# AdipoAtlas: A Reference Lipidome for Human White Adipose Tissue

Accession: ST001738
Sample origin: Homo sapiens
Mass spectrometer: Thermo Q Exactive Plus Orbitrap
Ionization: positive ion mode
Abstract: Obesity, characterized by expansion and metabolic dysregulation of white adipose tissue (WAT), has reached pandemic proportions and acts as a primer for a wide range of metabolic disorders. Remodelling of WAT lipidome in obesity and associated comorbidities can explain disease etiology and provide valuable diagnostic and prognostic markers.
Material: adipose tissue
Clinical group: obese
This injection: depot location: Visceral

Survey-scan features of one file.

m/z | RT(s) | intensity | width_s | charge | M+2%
299.258 | 71 | 5.2e5 | 7 | - | -
454.337 | 71 | 4.7e5 | 6 | 2 | -
714.499 | 71 | 3.2e5 | 21 | - | -
199.133 | 71 | 3.2e5 | 5 | - | -
404.813 | 71 | 2.9e5 | 12 | - | -
728.515 | 71 | 2.7e5 | 5 | - | -
315.253 | 71 | 2.2e5 | 3 | - | -
332.279 | 71 | 2.2e5 | 2 | - | -
407.287 | 71 | 2.2e5 | 4 | - | -
540.426 | 72 | 1.6e6 | 5 | 1 | -
504.301 | 72 | 1.3e6 | 11 | 1 | -
357.347 | 72 | 1.2e6 | 6 | 1 | -
328.212 | 72 | 6.2e5 | 4 | - | -
269.211 | 72 | 6.0e5 | 5 | - | -
313.237 | 72 | 5.6e5 | 5 | - | -
828.544 | 72 | 5.3e5 | 7 | - | -
446.259 | 72 | 5.3e5 | 18 | - | -
512.277 | 72 | 4.6e5 | 6 | - | -
334.295 | 72 | 3.9e5 | 4 | - | -
301.216 | 72 | 3.8e5 | 5 | - | -
330.227 | 72 | 3.6e5 | 4 | - | -
241.180 | 72 | 3.4e5 | 5 | - | -
319.227 | 72 | 3.4e5 | 6 | - | -
919.602 | 72 | 3.4e5 | 17 | - | -
192.096 | 72 | 3.2e5 | 12 | - | -
267.195 | 72 | 2.9e5 | 8 | - | -
324.145 | 72 | 2.9e5 | 13 | - | -
565.381 | 72 | 2.9e5 | 11 | - | -
235.169 | 72 | 2.8e5 | 6 | - | -
283.190 | 72 | 2.7e5 | 11 | - | -
809.571 | 72 | 2.6e5 | 15 | - | -
222.124 | 72 | 2.5e5 | 17 | - | -
227.032 | 72 | 2.5e5 | 3 | - | -
344.207 | 72 | 2.4e5 | 5 | - | -
299.200 | 72 | 2.2e5 | 5 | - | -
173.117 | 72 | 2.1e5 | 3 | - | -
440.322 | 72 | 1.0e6 | 10 | 2 | -
308.207 | 72 | 5.9e5 | 4 | - | -
518.361 | 72 | 4.7e5 | 11 | 2 | -
291.180 | 72 | 4.0e5 | 3 | - | -
790.588 | 72 | 4.0e5 | 8 | 1 | -
317.269 | 72 | 3.5e5 | 4 | - | -
257.981 | 72 | 3.2e5 | 8 | - | -
469.306 | 72 | 2.8e5 | 6 | - | -
333.167 | 72 | 2.4e5 | 2 | - | -
187.133 | 72 | 2.3e5 | 3 | - | -
183.138 | 72 | 2.2e5 | 11 | - | -
197.154 | 72 | 2.2e5 | 9 | - | -
281.175 | 72 | 2.1e5 | 4 | - | -
811.560 | 72 | 2.0e5 | 7 | - | -
834.578 | 73 | 1.1e6 | 10 | - | -
429.252 | 73 | 8.7e5 | 21 | - | -
165.051 | 73 | 7.8e5 | 6 | - | -
436.328 | 73 | 7.1e5 | 9 | - | -
213.017 | 73 | 6.5e5 | 3 | - | -
531.369 | 73 | 4.5e5 | 8 | 2 | -
358.368 | 73 | 3.7e5 | 5 | - | -
281.247 | 73 | 3.7e5 | 5 | - | -
777.576 | 73 | 3.0e5 | 12 | - | -
239.164 | 73 | 2.9e5 | 12 | - | -
796.541 | 73 | 2.8e5 | 9 | - | -
408.260 | 73 | 2.7e5 | 3 | - | -
946.630 | 73 | 2.5e5 | 13 | - | -
196.097 | 73 | 2.5e5 | 8 | - | -
454.301 | 73 | 2.3e5 | 5 | - | -
241.143 | 73 | 2.2e5 | 13 | - | -
241.992 | 73 | 2.2e5 | 3 | - | -
273.084 | 73 | 2.4e6 | 6 | 1 | -
159.028 | 73 | 1.8e6 | 9 | - | -
185.117 | 73 | 1.7e6 | 7 | 1 | -
272.222 | 73 | 1.1e6 | 4 | - | -
167.129 | 73 | 8.2e5 | 5 | - | -
154.097 | 73 | 5.8e5 | 17 | - | -
239.994 | 73 | 5.2e5 | 8 | - | -
254.211 | 73 | 5.2e5 | 4 | - | -
461.363 | 73 | 4.8e5 | 12 | - | -
179.129 | 73 | 4.2e5 | 19 | - | -
678.972 | 73 | 2.9e5 | 18 | - | -
254.102 | 73 | 2.6e5 | 4 | - | -
169.145 | 73 | 2.5e5 | 9 | - | -
233.151 | 73 | 2.4e5 | 5 | - | -
215.089 | 73 | 2.4e5 | 5 | - | -
762.557 | 73 | 2.3e5 | 12 | - | -
328.321 | 73 | 2.3e5 | 13 | - | -
201.112 | 73 | 2.3e5 | 10 | - | -
243.159 | 73 | 2.2e5 | 6 | - | -
975.753 | 73 | 2.2e5 | 12 | - | -
207.099 | 74 | 5.0e5 | 4 | - | -
390.295 | 74 | 3.8e5 | 8 | 2 | -
261.017 | 74 | 2.6e5 | 3 | - | -
422.312 | 74 | 2.6e5 | 11 | - | -
214.095 | 74 | 2.0e5 | 4 | - | -
165.114 | 74 | 1.4e6 | 5 | - | -
182.092 | 74 | 1.0e6 | 12 | - | -
178.109 | 74 | 9.3e5 | 3 | - | -
192.125 | 74 | 7.7e5 | 3 | - | -
190.109 | 74 | 7.6e5 | 4 | - | -
176.093 | 74 | 6.9e5 | 3 | - | -
835.581 | 74 | 5.9e5 | 9 | - | -
177.114 | 74 | 5.0e5 | 3 | - | -
350.206 | 74 | 4.0e5 | 5 | - | -
219.135 | 74 | 3.6e5 | 3 | - | -
179.093 | 74 | 3.6e5 | 4 | - | -
161.082 | 74 | 3.6e5 | 3 | - | -
231.135 | 74 | 3.5e5 | 7 | - | -
862.608 | 74 | 3.0e5 | 7 | - | -
192.077 | 74 | 2.7e5 | 20 | - | -
217.120 | 74 | 2.3e5 | 5 | - | -
252.987 | 74 | 2.1e5 | 4 | - | -
504.847 | 75 | 6.3e5 | 16 | 2 | -
279.155 | 75 | 4.3e5 | 13 | - | -
404.142 | 75 | 3.2e5 | 8 | - | -
258.206 | 75 | 2.9e5 | 4 | - | -
405.126 | 75 | 2.7e5 | 6 | - | -
309.170 | 75 | 2.2e5 | 2 | - | -
214.084 | 75 | 2.7e5 | 32 | - | -
175.001 | 75 | 2.0e5 | 16 | - | -
392.246 | 76 | 3.7e5 | 6 | - | -
183.078 | 76 | 3.5e5 | 10 | - | -
504.345 | 76 | 1.1e6 | 15 | 1 | -
372.259 | 76 | 5.0e5 | 11 | - | -
330.212 | 76 | 4.4e5 | 12 | - | -
291.070 | 76 | 4.1e5 | 8 | - | -
489.358 | 76 | 2.8e5 | 12 | - | -
446.296 | 76 | 2.7e5 | 12 | - | -
574.307 | 76 | 2.5e5 | 18 | - | -
313.186 | 76 | 2.3e5 | 16 | - | -
168.138 | 76 | 2.2e5 | 32 | - | -
185.128 | 77 | 1.1e6 | 13 | - | -
165.051 | 77 | 1.1e6 | 7 | - | -
374.151 | 77 | 7.3e5 | 24 | 1 | -
433.204 | 77 | 5.9e5 | 19 | - | -
228.179 | 77 | 4.9e5 | 16 | - | -
447.348 | 77 | 2.9e5 | 13 | - | -
277.193 | 77 | 2.7e5 | 9 | - | -
383.288 | 77 | 2.7e5 | 9 | - | -
854.583 | 77 | 2.3e5 | 6 | - | -
226.118 | 77 | 2.3e5 | 9 | - | -
632.315 | 77 | 2.2e5 | 3 | - | -
259.154 | 77 | 2.2e5 | 3 | - | -
970.725 | 77 | 2.6e6 | 7 | - | -
190.097 | 77 | 2.0e6 | 13 | 1 | -
419.316 | 77 | 1.9e6 | 13 | 2 | -
272.185 | 77 | 1.4e6 | 5 | 1 | -
278.190 | 77 | 1.1e6 | 8 | - | -
301.266 | 77 | 1.0e6 | 8 | 1 | -
436.308 | 77 | 9.2e5 | 10 | 2 | -
365.157 | 77 | 7.1e5 | 11 | - | -
477.230 | 77 | 7.0e5 | 18 | 1 | -
208.144 | 77 | 5.8e5 | 18 | - | -
499.391 | 77 | 5.8e5 | 6 | - | -
429.301 | 77 | 5.1e5 | 8 | 2 | -
962.625 | 77 | 4.8e5 | 8 | - | -
426.826 | 77 | 4.6e5 | 10 | - | -
966.694 | 77 | 4.5e5 | 7 | - | -
476.350 | 77 | 4.3e5 | 9 | 2 | -
490.285 | 77 | 4.3e5 | 25 | - | -
984.704 | 77 | 3.6e5 | 12 | 1 | -
820.599 | 77 | 3.4e5 | 12 | - | -
393.224 | 77 | 3.0e5 | 16 | - | -
300.269 | 77 | 2.9e5 | 7 | - | -
236.149 | 77 | 2.8e5 | 13 | - | -
956.709 | 77 | 2.4e5 | 10 | - | -
216.196 | 77 | 2.3e5 | 7 | - | -
992.709 | 77 | 2.2e5 | 7 | - | -
940.678 | 77 | 2.2e5 | 10 | - | -
723.500 | 77 | 2.2e5 | 17 | - | -
609.407 | 77 | 2.1e5 | 13 | - | -
266.173 | 78 | 2.1e6 | 5 | 1 | -
968.710 | 78 | 1.7e6 | 10 | 1 | -
433.332 | 78 | 3.9e5 | 11 | - | -
314.261 | 78 | 3.4e5 | 6 | - | -
996.740 | 78 | 3.4e5 | 9 | 1 | -
994.725 | 78 | 2.9e5 | 10 | 1 | -
455.248 | 78 | 2.9e5 | 20 | - | -
218.139 | 78 | 2.9e5 | 6 | - | -
165.077 | 78 | 2.6e5 | 3 | - | -
461.865 | 78 | 2.5e5 | 8 | - | -
341.137 | 78 | 2.5e5 | 3 | - | -
840.567 | 78 | 2.3e5 | 4 | - | -
271.092 | 78 | 2.2e5 | 14 | - | -
906.635 | 78 | 2.1e5 | 9 | - | -
348.210 | 79 | 2.4e6 | 7 | 1 | -
490.831 | 79 | 1.8e6 | 15 | - | -
255.159 | 79 | 1.4e6 | 5 | 1 | -
491.332 | 79 | 5.2e5 | 15 | - | -
215.089 | 79 | 3.2e5 | 5 | - | -
582.411 | 79 | 2.9e5 | 9 | - | -
748.541 | 79 | 2.6e5 | 8 | - | -
170.027 | 79 | 2.2e5 | 159 | - | -
971.729 | 79 | 1.6e6 | 10 | - | -
462.335 | 79 | 1.1e6 | 12 | - | -
987.724 | 79 | 7.1e5 | 12 | - | -
309.206 | 79 | 4.6e5 | 8 | - | -
289.248 | 79 | 3.6e5 | 5 | - | -
736.512 | 79 | 3.5e5 | 20 | - | -
372.322 | 79 | 3.2e5 | 8 | - | -
180.175 | 79 | 3.2e5 | 4 | - | -
967.697 | 79 | 3.1e5 | 9 | - | -
957.713 | 79 | 2.9e5 | 7 | - | -
208.170 | 79 | 2.9e5 | 5 | - | -
540.876 | 79 | 2.7e5 | 15 | - | -
998.756 | 79 | 2.5e5 | 7 | - | -
344.240 | 79 | 2.4e5 | 11 | - | -
327.216 | 79 | 2.4e5 | 8 | - | -
281.185 | 79 | 2.4e5 | 8 | - | -
341.181 | 79 | 2.3e5 | 15 | - | -
414.307 | 80 | 2.7e5 | 30 | - | -
963.628 | 80 | 2.5e5 | 13 | - | -
216.088 | 80 | 9.1e5 | 8 | - | -
237.148 | 80 | 2.5e5 | 7 | - | -
476.314 | 80 | 2.4e5 | 12 | - | -
214.095 | 80 | 2.2e5 | 7 | - | -
986.720 | 81 | 1.3e6 | 12 | - | -
426.324 | 81 | 1.0e6 | 12 | 1 | -
462.836 | 81 | 6.4e5 | 6 | - | -
700.484 | 81 | 5.5e5 | 8 | 2 | -
191.179 | 81 | 5.0e5 | 5 | - | -
737.014 | 81 | 3.9e5 | 11 | - | -
449.322 | 81 | 3.8e5 | 13 | - | -
158.092 | 81 | 3.4e5 | 10 | - | -
348.274 | 81 | 3.1e5 | 7 | - | -
213.148 | 81 | 2.9e5 | 24 | - | -
374.578 | 81 | 2.7e5 | 10 | - | -
221.138 | 81 | 2.1e5 | 6 | - | -
243.120 | 81 | 4.5e5 | 9 | - | -
251.125 | 81 | 3.7e5 | 6 | - | -
230.139 | 81 | 3.2e5 | 4 | - | -
161.092 | 81 | 2.4e5 | 13 | - | -
288.253 | 81 | 2.4e5 | 10 | - | -
491.834 | 81 | 2.2e5 | 5 | - | -
246.170 | 82 | 2.1e6 | 7 | 1 | -
416.228 | 82 | 1.0e6 | 8 | 1 | -
213.112 | 82 | 6.8e5 | 7 | - | -
988.728 | 82 | 2.6e5 | 12 | - | -
152.071 | 82 | 2.3e5 | 16 | - | -
238.165 | 82 | 1.8e6 | 10 | 1 | -
946.725 | 82 | 9.2e5 | 14 | - | -
227.128 | 82 | 9.1e5 | 19 | - | -
217.108 | 82 | 7.7e5 | 11 | - | -
548.328 | 82 | 7.2e5 | 11 | - | -
412.308 | 82 | 4.8e5 | 11 | 2 | -
262.165 | 82 | 3.6e5 | 5 | - | -
420.319 | 82 | 3.0e5 | 12 | - | -
483.878 | 82 | 2.8e5 | 12 | - | -
879.607 | 82 | 2.4e5 | 11 | - | -
688.499 | 82 | 2.0e5 | 5 | - | -
214.085 | 83 | 2.3e5 | 7 | - | -
230.175 | 83 | 6.1e5 | 5 | - | -
280.162 | 83 | 2.1e5 | 28 | - | -
156.113 | 84 | 1.9e6 | 14 | 1 | -
448.821 | 84 | 1.2e6 | 13 | - | -
212.164 | 84 | 7.5e5 | 5 | - | -
229.143 | 84 | 5.6e5 | 8 | - | -
483.376 | 84 | 5.3e5 | 12 | - | -
540.374 | 84 | 3.8e5 | 15 | - | -
372.274 | 84 | 3.4e5 | 11 | - | -
469.361 | 84 | 3.2e5 | 13 | - | -
197.117 | 84 | 2.6e5 | 17 | - | -
274.274 | 84 | 1.4e6 | 12 | 1 | -
177.077 | 84 | 9.8e5 | 13 | - | -
405.301 | 84 | 4.2e5 | 12 | - | -
178.109 | 85 | 7.9e5 | 4 | - | -
458.321 | 85 | 7.8e5 | 10 | 2 | -
247.154 | 85 | 6.4e5 | 6 | - | -
208.100 | 85 | 5.5e5 | 14 | - | -
152.082 | 85 | 2.4e5 | 3 | - | -
167.093 | 85 | 2.3e5 | 2 | - | -
181.108 | 85 | 2.1e5 | 7 | - | -
245.138 | 85 | 4.5e5 | 6 | - | -
722.998 | 85 | 4.2e5 | 24 | - | -
222.127 | 85 | 3.5e5 | 11 | - | -
918.694 | 86 | 1.2e6 | 13 | 1 | -
165.051 | 86 | 1.1e6 | 6 | - | -
323.181 | 86 | 6.5e5 | 15 | - | -
526.860 | 86 | 6.1e5 | 16 | - | -
947.729 | 86 | 5.6e5 | 15 | 1 | -
498.364 | 86 | 5.5e5 | 7 | - | -
945.713 | 86 | 4.2e5 | 13 | - | -
280.185 | 86 | 3.3e5 | 10 | - | -
958.689 | 86 | 3.3e5 | 13 | - | -
205.091 | 86 | 3.2e5 | 9 | - | -
280.175 | 86 | 2.8e5 | 7 | - | -
864.625 | 86 | 2.7e5 | 11 | - | -
388.241 | 86 | 2.5e5 | 11 | - | -
772.541 | 86 | 2.5e5 | 21 | 2 | -
174.149 | 86 | 2.3e5 | 26 | - | -
229.108 | 86 | 2.2e5 | 14 | - | -
920.710 | 86 | 7.7e5 | 13 | 1 | -
206.092 | 86 | 2.2e5 | 14 | - | -
248.114 | 86 | 2.2e5 | 14 | - | -
451.815 | 86 | 2.1e5 | 10 | - | -
722.497 | 87 | 5.4e5 | 30 | - | -
936.705 | 87 | 5.4e5 | 12 | 1 | -
372.231 | 87 | 3.3e5 | 13 | - | -
455.345 | 87 | 2.4e5 | 12 | - | -
962.720 | 87 | 7.6e5 | 12 | 1 | -
878.604 | 87 | 4.8e5 | 13 | - | -
544.303 | 87 | 4.2e5 | 15 | - | -
965.739 | 87 | 3.8e5 | 12 | - | -
452.287 | 87 | 3.6e5 | 22 | - | -
419.774 | 87 | 3.1e5 | 8 | - | -
934.689 | 87 | 3.1e5 | 11 | 1 | -
960.704 | 87 | 2.1e5 | 13 | 1 | -
632.315 | 87 | 2.1e5 | 15 | - | -
393.209 | 88 | 1.7e6 | 12 | 1 | -
199.149 | 88 | 1.1e6 | 11 | 1 | 47
512.343 | 88 | 2.4e6 | 18 | - | -
441.329 | 88 | 1.7e6 | 13 | 1 | -
183.138 | 88 | 1.1e6 | 6 | 1 | -
526.359 | 88 | 8.5e5 | 16 | - | -
409.183 | 88 | 5.8e5 | 12 | - | -
451.314 | 88 | 3.9e5 | 10 | - | -
416.285 | 88 | 3.3e5 | 10 | - | -
771.572 | 88 | 2.7e5 | 14 | 1 | -
199.006 | 88 | 2.1e5 | 9 | - | -
315.615 | 88 | 2.1e5 | 5 | - | -
190.109 | 89 | 5.8e5 | 7 | - | -
160.087 | 89 | 5.2e5 | 15 | - | -
155.054 | 89 | 4.2e5 | 11 | - | -
194.129 | 89 | 2.5e5 | 18 | - | -
371.227 | 89 | 1.4e6 | 12 | - | -
794.569 | 89 | 8.6e5 | 15 | 1 | -
521.257 | 89 | 6.3e5 | 20 | - | -
171.101 | 89 | 3.7e5 | 22 | - | -
345.290 | 89 | 2.7e5 | 9 | - | -
504.308 | 89 | 2.6e5 | 17 | - | -
512.845 | 90 | 1.5e6 | 16 | - | -
766.538 | 90 | 1.3e6 | 13 | 1 | -
526.293 | 90 | 1.0e6 | 15 | 1 | -
484.348 | 90 | 8.6e5 | 13 | 2 | -
448.337 | 90 | 7.6e5 | 12 | 2 | -
792.553 | 90 | 6.6e5 | 13 | 1 | -
964.736 | 90 | 5.6e5 | 13 | - | -
246.243 | 90 | 4.9e5 | 12 | - | -
435.214 | 90 | 4.6e5 | 19 | - | -
810.564 | 90 | 4.6e5 | 14 | - | -
198.149 | 90 | 4.3e5 | 7 | - | -
513.346 | 90 | 4.2e5 | 17 | - | -
256.263 | 90 | 3.9e5 | 50 | - | -
226.118 | 90 | 3.6e5 | 11 | - | -
768.555 | 90 | 3.5e5 | 15 | - | -
434.322 | 90 | 3.5e5 | 15 | 2 | -
592.354 | 90 | 3.3e5 | 11 | - | -
374.238 | 90 | 3.3e5 | 12 | - | -
203.139 | 90 | 2.4e5 | 16 | - | -
903.578 | 90 | 2.3e5 | 16 | - | -
405.802 | 90 | 2.1e5 | 12 | - | -
571.298 | 90 | 3.2e5 | 25 | - | -
604.423 | 90 | 2.7e5 | 12 | - | -
153.113 | 91 | 1.5e6 | 9 | - | -
441.831 | 91 | 7.4e5 | 15 | - | -
194.140 | 91 | 4.4e5 | 8 | - | -
204.124 | 91 | 3.9e5 | 7 | - | -
229.120 | 91 | 2.1e5 | 9 | - | -
470.332 | 92 | 2.1e6 | 14 | 2 | -
151.098 | 92 | 1.7e6 | 9 | 1 | -
165.113 | 92 | 1.3e6 | 9 | - | -
178.109 | 92 | 8.6e5 | 6 | - | -
208.108 | 92 | 7.3e5 | 10 | - | -
176.093 | 92 | 5.4e5 | 7 | - | -
167.093 | 92 | 3.4e5 | 21 | - | -
216.159 | 92 | 3.2e5 | 8 | - | -
219.135 | 92 | 3.1e5 | 9 | - | -
745.513 | 92 | 2.8e5 | 22 | - | -
922.630 | 92 | 2.4e5 | 13 | - | -
811.567 | 92 | 2.4e5 | 16 | - | -
382.243 | 92 | 2.3e5 | 6 | - | -
164.093 | 92 | 2.3e5 | 14 | - | -
827.590 | 92 | 2.2e5 | 15 | - | -
246.185 | 93 | 4.1e5 | 7 | - | -
502.293 | 93 | 3.8e5 | 15 | - | -
171.065 | 93 | 3.8e5 | 8 | - | -
208.156 | 93 | 2.6e5 | 9 | - | -
152.082 | 93 | 2.5e5 | 21 | - | -
171.101 | 94 | 3.1e5 | 5 | - | -
163.098 | 94 | 1.9e6 | 3 | 1 | -
358.201 | 94 | 1.6e6 | 12 | 1 | -
517.305 | 94 | 1.6e6 | 21 | 1 | -
904.590 | 94 | 1.3e6 | 21 | - | -
284.099 | 94 | 8.2e5 | 14 | - | -
742.538 | 94 | 5.9e5 | 12 | 1 | -
385.379 | 94 | 5.0e5 | 8 | - | -
902.575 | 94 | 4.9e5 | 17 | - | -
758.525 | 94 | 4.7e5 | 18 | 2 | -
770.569 | 94 | 3.8e5 | 15 | - | -
165.077 | 94 | 3.8e5 | 6 | - | -
744.554 | 94 | 3.6e5 | 16 | 1 | -
885.548 | 94 | 2.7e5 | 17 | 1 | -
626.522 | 94 | 2.5e5 | 9 | - | -
906.596 | 94 | 2.3e5 | 17 | - | -
498.327 | 94 | 2.2e5 | 16 | - | -
887.564 | 95 | 7.6e5 | 22 | - | -
214.084 | 95 | 2.8e5 | 7 | - | -
505.389 | 95 | 6.0e5 | 12 | - | -
211.133 | 96 | 7.8e5 | 9 | - | -
463.844 | 96 | 6.5e5 | 14 | 2 | -
625.519 | 96 | 4.1e5 | 20 | - | -
427.314 | 96 | 2.8e5 | 10 | - | -
876.559 | 96 | 2.3e5 | 20 | - | -
